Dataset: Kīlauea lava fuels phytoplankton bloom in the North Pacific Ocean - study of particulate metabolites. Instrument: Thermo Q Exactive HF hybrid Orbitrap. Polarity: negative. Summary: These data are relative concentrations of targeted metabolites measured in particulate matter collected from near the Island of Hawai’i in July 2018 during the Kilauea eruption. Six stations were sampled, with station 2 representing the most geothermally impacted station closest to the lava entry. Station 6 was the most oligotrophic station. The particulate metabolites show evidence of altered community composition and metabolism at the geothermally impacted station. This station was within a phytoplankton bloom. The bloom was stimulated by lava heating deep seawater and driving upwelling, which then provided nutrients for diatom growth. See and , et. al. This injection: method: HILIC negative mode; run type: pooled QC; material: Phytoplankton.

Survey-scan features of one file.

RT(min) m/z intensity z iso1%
6.29 212.8726 6.8e4 - -
6.30 78.9657 1.5e5 - -
6.30 71.0126 7.4e4 - -
6.30 137.0267 7.0e4 - -
6.32 92.0495 6.0e4 - -
6.34 160.9108 7.1e4 - -
6.35 226.1085 8.8e4 - -
6.35 101.0233 8.4e4 - -
6.37 61.0093 9.1e4 - -
6.40 268.9465 1.6e5 - -
6.41 60.9789 8.4e4 - -
6.43 79.9562 2.6e5 - -
6.43 306.0692 1.9e5 - -
6.45 83.0239 3.1e5 - -
6.45 135.9442 2.7e5 - -
6.45 60.8695 2.6e5 - -
6.45 346.9239 6.8e4 - -
6.45 192.9110 6.2e4 - -
6.45 87.0077 5.9e4 - -
6.45 311.1695 5.9e4 - -
6.46 176.8428 6.7e4 - -
6.48 233.1546 1.1e5 - -
6.48 61.0094 1.1e5 - -
6.48 128.0344 6.3e4 - -
6.49 60.9740 1.3e5 - -
6.49 127.8963 7.9e4 - -
6.49 101.0233 6.9e4 - -
6.54 125.8990 1.4e5 - -
6.54 165.0399 8.3e4 - -
6.55 227.7605 1.2e5 - -
6.55 60.9751 1.2e5 - -
6.55 265.1484 8.5e4 - -
6.55 140.0708 6.5e4 - -
6.57 157.0151 2.4e5 - -
6.60 61.0274 1.7e5 - -
6.60 92.0495 1.2e5 - -
6.62 60.9670 2.1e5 - -
6.63 134.9596 6.6e4 - -
6.65 141.0006 1.7e5 - -
6.65 212.8725 7.6e4 - -
6.68 158.0076 1.6e5 - -
6.68 227.7594 1.3e5 - -
6.68 60.9742 1.2e5 - -
6.68 161.0450 6.7e4 - -
6.68 311.1695 6.7e4 - -
6.69 210.0594 2.3e5 - -
6.69 107.9331 7.3e4 - -
6.71 109.0397 9.0e4 - -
6.71 176.8429 6.5e4 - -
6.72 233.1545 8.7e4 - -
6.72 242.8732 6.1e4 - -
6.74 238.1088 1.2e5 - -
6.74 250.1452 8.6e4 - -
6.75 214.0802 3.0e5 - -
6.75 61.0057 1.0e5 - -
6.75 211.2817 8.7e4 - -
6.77 61.0093 1.1e5 - -
6.77 148.1124 8.3e4 - -
6.78 151.0392 8.3e4 - -
6.78 60.9759 7.8e4 - -
6.80 366.0359 1.3e5 - -
6.80 128.0343 5.7e4 - -
6.82 473.2835 1.0e5 - -
6.82 60.9627 8.6e4 - -
6.82 239.1132 4.8e4 - -
6.83 206.1631 8.2e4 - -
6.83 71.0126 7.5e4 - -
6.83 132.8670 6.4e4 - -
6.85 112.9846 6.4e4 - -
6.86 118.9259 7.5e4 - -
6.86 196.9031 4.7e4 - -
6.88 61.0041 9.8e4 - -
6.88 283.1304 9.7e4 - -
6.88 148.9611 6.4e4 - -
6.89 212.9375 7.2e4 - -
6.92 152.0015 5.6e4 - -
6.94 61.0022 2.3e5 - -
6.94 124.9904 7.1e4 - -
6.95 426.8393 9.5e4 - -
6.95 238.1088 8.2e4 - -
6.97 60.8695 3.1e5 - -
6.97 140.9855 1.9e5 - -
6.98 61.0360 1.5e5 - -
6.98 283.6296 9.0e4 - -
6.98 101.0233 8.3e4 - -
6.98 233.1546 8.1e4 - -
7.00 61.0178 3.0e5 - -
7.00 348.8702 2.1e5 - -
7.00 238.8701 1.7e5 - -
7.00 328.9062 9.0e4 - -
7.00 127.8964 5.9e4 - -
7.01 206.1630 6.6e4 - -
7.01 170.0817 6.4e4 - -
7.05 60.9672 2.6e5 - -
7.05 134.9722 5.2e4 - -
7.06 152.0015 8.8e4 - -
7.06 136.9359 6.4e4 - -
7.08 60.8695 2.4e5 - -
7.08 292.8919 1.1e5 - -
7.09 61.0272 2.1e5 - -
7.09 109.0398 1.9e5 - -
7.09 132.0558 1.8e5 - -
7.09 130.0865 1.4e5 - -
7.09 82.0399 1.1e5 - -
7.09 239.8713 8.3e4 - -
7.09 98.0237 6.6e4 - -
7.09 212.8344 6.5e4 - -
7.11 310.9025 1.0e5 - -
7.11 192.9110 8.3e4 - -
7.12 118.9259 9.7e4 - -
7.12 238.1089 7.7e4 - -
7.14 242.8733 1.2e5 - -
7.14 129.0912 1.0e5 - -
7.14 165.0399 1.0e5 - -
7.14 233.1546 8.3e4 - -
7.14 146.0240 6.3e4 - -
7.15 143.9148 5.5e4 - -
7.17 117.9277 2.7e5 - -
7.17 236.8707 1.1e5 - -
7.22 60.9667 2.8e5 - -
7.22 426.8393 1.0e5 - -
7.22 199.1700 6.8e4 - -
7.23 80.9157 2.6e5 - -
7.23 338.9102 1.3e5 - -
7.23 280.2650 8.4e4 - -
7.25 227.7596 1.2e5 - -
7.26 265.1487 8.2e4 - -
7.26 109.0397 8.0e4 - -
7.28 343.0642 7.1e4 - -
7.28 117.0911 6.6e4 - -
7.28 311.1693 5.2e4 - -
7.29 428.8375 1.1e5 - -
7.29 215.1287 7.3e4 - -
7.31 61.1146 3.0e5 - -
7.31 60.9741 1.0e5 - -
7.32 60.9672 2.4e5 - -
7.32 156.0659 7.0e4 - -
7.34 116.0707 2.5e5 - -
7.34 60.9790 1.1e5 - -
7.34 473.2836 1.0e5 - -
7.34 82.9530 7.4e4 - -
7.35 61.0051 1.2e5 - -
7.35 212.9375 8.6e4 - -
7.35 157.0501 7.2e4 - -
7.35 132.9834 5.1e4 - -
7.37 168.0495 2.3e5 - -
7.37 411.0904 1.0e5 - -
7.37 151.0393 6.4e4 - -
7.38 214.0807 2.4e5 - -
7.38 256.0863 1.7e5 - -
7.40 187.0610 7.6e4 - -
7.40 91.0291 6.6e4 - -
7.41 178.0716 1.7e5 - -
7.41 226.1087 6.0e4 - -
7.43 161.0449 1.1e5 - -
7.43 120.0445 8.0e4 - -
7.43 188.0924 7.1e4 - -
7.45 96.9764 3.1e5 - -
7.45 61.0092 9.4e4 - -
7.45 152.0347 8.7e4 - -
7.45 143.9148 6.5e4 - -
7.46 227.7557 1.1e5 - -
7.46 136.9360 4.7e4 - -
7.48 131.0835 1.5e5 - -
7.48 239.8714 7.6e4 - -
7.51 165.0400 1.2e5 - -
7.51 233.1546 7.8e4 - -
7.51 119.0341 6.9e4 - -
7.51 167.0535 5.8e4 - -
7.52 135.0290 2.1e5 - -
7.52 140.0709 1.1e5 - -
7.52 214.8323 1.1e5 - -
7.54 162.0415 3.0e5 - -
7.54 61.0089 1.2e5 - -
7.54 117.0184 5.0e4 - -
7.55 130.0865 1.3e5 - -
7.55 60.9632 1.0e5 - -
7.57 60.9738 1.3e5 - -
7.57 199.1700 7.1e4 - -
7.57 212.8346 6.5e4 - -
7.59 60.9673 2.3e5 - -
7.59 194.8681 7.6e4 - -
7.60 328.9063 1.0e5 - -
7.60 125.9899 7.2e4 - -
7.62 115.0755 2.6e5 - -
7.62 298.9571 1.7e5 - -
7.62 336.0804 8.5e4 - -
7.63 61.0273 1.9e5 - -
7.63 128.9930 9.5e4 - -
7.63 206.1630 7.7e4 - -
7.65 95.9831 1.5e5 - -
7.66 106.9798 2.0e5 - -
7.66 112.9846 7.8e4 - -
7.68 152.0347 1.0e5 - -
7.70 61.0359 2.1e5 - -
7.70 60.9474 2.1e5 - -
7.70 61.0268 2.0e5 - -
7.70 227.7591 1.5e5 - -
7.70 60.9741 9.2e4 - -
7.70 140.0708 8.4e4 - -
7.71 366.0358 9.5e4 - -
7.71 302.0009 7.5e4 - -
7.73 105.9349 2.4e5 - -
7.73 125.8991 1.7e5 - -
7.73 336.3282 1.0e5 - -
7.73 206.0464 7.0e4 - -
7.73 151.0394 6.9e4 - -
7.74 84.0079 1.0e5 - -
7.76 151.0619 1.7e5 - -
7.76 236.8708 1.1e5 - -
7.77 92.0494 7.7e4 - -
7.77 87.0076 7.6e4 - -
7.80 60.9572 1.7e5 - -
7.80 199.1700 1.0e5 - -
7.80 233.1547 9.9e4 - -
7.80 61.0200 9.1e4 - -
7.80 214.8325 8.4e4 - -
7.82 214.0802 2.4e5 - -
7.82 134.9597 1.6e5 - -
7.82 267.0741 1.3e5 - -
7.82 72.9920 1.2e5 - -
7.82 61.0048 1.1e5 - -
7.83 109.0049 1.0e5 - -
7.83 137.9397 9.1e4 - -
7.85 272.8838 1.2e5 - -
7.85 76.9902 1.0e5 - -
7.85 60.9784 9.9e4 - -
7.85 117.0910 8.4e4 - -
7.85 212.8345 7.9e4 - -
7.87 338.9101 1.2e5 - -
7.87 176.8429 6.3e4 - -
7.88 212.0175 5.6e4 - -
7.90 109.0398 2.0e5 - -
7.90 238.1088 8.2e4 - -
7.93 234.8723 1.6e5 - -
7.93 61.0091 8.8e4 - -
7.93 250.1452 7.5e4 - -
7.93 411.0904 7.4e4 - -
7.94 328.9063 1.2e5 - -
7.94 228.0702 6.9e4 - -
7.96 107.0492 1.1e5 - -
7.96 242.8734 7.5e4 - -
7.97 136.0396 7.8e4 - -
7.99 227.7563 1.3e5 - -
7.99 161.0450 1.3e5 - -
8.00 60.9788 9.5e4 - -
8.00 473.2833 7.9e4 - -
8.00 235.1214 7.6e4 - -
8.02 214.0804 2.7e5 - -
8.02 158.0076 1.7e5 - -
8.02 310.9026 9.3e4 - -
8.04 210.0594 2.0e5 - -
8.04 227.7600 1.2e5 - -
8.05 192.9110 6.7e4 - -
8.07 63.9996 9.6e4 - -
8.07 82.9530 7.9e4 - -
8.08 141.0007 1.9e5 - -
8.08 268.0716 1.5e5 - -
8.08 61.0085 1.2e5 - -
8.08 206.0466 8.7e4 - -
8.10 150.9374 1.2e5 - -
8.10 203.0826 7.4e4 - -
8.11 345.1307 9.1e4 - -
8.11 199.1700 8.7e4 - -
8.11 273.8914 7.1e4 - -
8.11 87.0077 7.0e4 - -
8.14 61.0271 1.5e5 - -
8.14 154.0866 5.6e4 - -
8.16 152.0346 1.0e5 - -
8.16 242.0787 8.8e4 - -
8.16 210.9318 7.1e4 - -
8.16 196.8663 6.7e4 - -
8.17 155.9462 1.9e5 - -
8.17 180.0522 1.5e5 - -
8.17 236.8708 8.6e4 - -
8.19 107.9331 1.3e5 - -
8.19 239.8713 1.2e5 - -
8.19 215.1286 9.1e4 - -
8.19 214.8324 8.5e4 - -
8.21 208.9344 1.6e5 - -
8.21 293.1764 1.2e5 - -
8.21 96.9838 9.4e4 - -
8.21 428.8377 8.7e4 - -
8.21 212.9376 6.6e4 - -
8.22 232.9248 2.3e5 - -
8.22 146.0451 1.2e5 - -
8.24 140.9647 9.8e4 - -
8.24 102.9876 8.8e4 - -
8.24 112.9847 6.8e4 - -
8.24 250.1452 6.7e4 - -
8.24 118.9259 6.4e4 - -
8.25 148.9611 1.6e5 - -
8.25 199.1701 5.9e4 - -
8.27 109.0398 2.9e5 - -
8.27 103.9979 1.0e5 - -
8.27 292.8920 9.4e4 - -
8.27 98.0237 8.5e4 - -
8.27 242.1038 7.4e4 - -
8.27 115.0390 7.0e4 - -
8.28 60.9751 9.5e4 - -
8.28 148.1124 6.9e4 - -
8.28 174.9613 6.5e4 - -
8.28 211.2817 5.4e4 - -
8.30 346.8724 2.2e5 - -
8.30 174.9542 1.7e5 - -
8.30 237.8715 1.6e5 - -
8.30 61.0097 1.4e5 - -
8.30 302.0012 8.2e4 - -
8.31 101.0233 1.3e5 - -
8.31 120.0446 8.6e4 - -
8.33 173.9569 2.6e5 - -
8.33 156.9429 1.7e5 - -
8.33 89.0233 9.9e4 - -
8.33 473.2839 7.8e4 - -
8.33 187.0610 6.6e4 - -
8.34 240.8710 2.0e5 - -
8.34 165.0399 1.2e5 - -
8.34 206.0464 8.2e4 - -
8.36 127.8963 9.1e4 - -
8.36 273.8916 7.6e4 - -
8.37 160.0972 1.7e5 - -
8.37 172.0235 1.1e5 - -
8.37 60.9741 1.1e5 - -
8.37 140.0708 1.0e5 - -
8.37 235.1214 9.3e4 - -
8.37 210.9316 5.0e4 - -
8.39 133.0147 2.8e5 - -
8.39 164.0347 2.0e5 - -
8.39 361.1308 1.2e5 - -
8.39 190.0215 1.0e5 - -
8.39 212.0168 5.9e4 - -
8.39 201.1128 5.4e4 - -
8.39 157.0864 5.0e4 - -
8.40 60.9671 3.0e5 - -
8.40 227.2016 6.7e4 - -
8.42 61.0271 1.9e5 - -
8.42 102.0550 1.5e5 - -
8.42 428.8370 8.7e4 - -
8.42 265.1487 7.5e4 - -
8.43 139.0157 2.0e5 - -
8.43 107.0353 2.0e5 - -
8.43 109.0397 1.5e5 - -
8.43 132.0558 1.4e5 - -
8.45 61.0358 1.2e5 - -
8.45 155.0013 1.1e5 - -
8.46 118.9652 6.1e4 - -
8.48 91.0290 7.5e4 - -
8.50 132.9835 1.3e5 - -
8.51 426.8393 7.7e4 - -
8.53 161.0450 1.0e5 - -
8.54 75.9935 1.1e5 - -
8.54 264.7430 7.4e4 - -
8.54 109.0050 6.2e4 - -
8.57 250.1453 8.4e4 - -
8.59 60.9672 3.1e5 - -
8.59 129.0912 9.6e4 - -
8.62 211.2822 5.5e4 - -
8.63 218.8962 1.3e5 - -
8.63 256.7848 6.8e4 - -
8.65 107.0353 1.7e5 - -
8.65 258.7827 1.7e5 - -
8.65 268.7400 1.2e5 - -
8.65 60.9782 9.2e4 - -
8.65 270.7388 6.4e4 - -
8.66 60.9749 1.0e5 - -
8.68 260.7809 9.4e4 - -
8.68 60.9788 7.4e4 - -
8.68 233.9324 6.6e4 - -
8.71 364.6488 1.9e5 - -
8.71 369.6474 9.6e4 - -
8.73 61.0359 1.9e5 - -
8.73 389.6696 1.4e5 - -
8.73 178.8479 1.2e5 - -
8.73 367.6486 1.0e5 - -
8.73 365.6500 8.8e4 - -
8.73 286.7313 7.8e4 - -
8.74 76.9902 1.1e5 - -
8.74 384.7112 9.1e4 - -
8.76 60.9568 2.0e5 - -
8.76 151.0254 1.1e5 - -
8.77 179.8438 2.5e5 - -
8.77 207.8987 8.5e4 - -
8.79 322.7277 1.1e5 - -
8.79 96.9590 1.1e5 - -
8.79 382.7113 9.6e4 - -
8.79 61.0102 8.8e4 - -
8.79 172.9575 8.6e4 - -
8.79 124.1210 8.1e4 - -
8.80 227.7569 1.6e5 - -
8.82 256.8793 1.5e5 - -
8.82 362.6509 9.7e4 - -
8.82 202.8205 9.6e4 - -
8.82 129.0912 9.1e4 - -
8.83 210.0594 1.8e5 - -
8.83 356.8587 1.4e5 - -
8.83 393.9134 8.5e4 - -
8.85 61.0270 2.1e5 - -
8.85 302.7858 1.2e5 - -
8.85 391.6676 1.1e5 - -
8.85 79.0986 1.0e5 - -
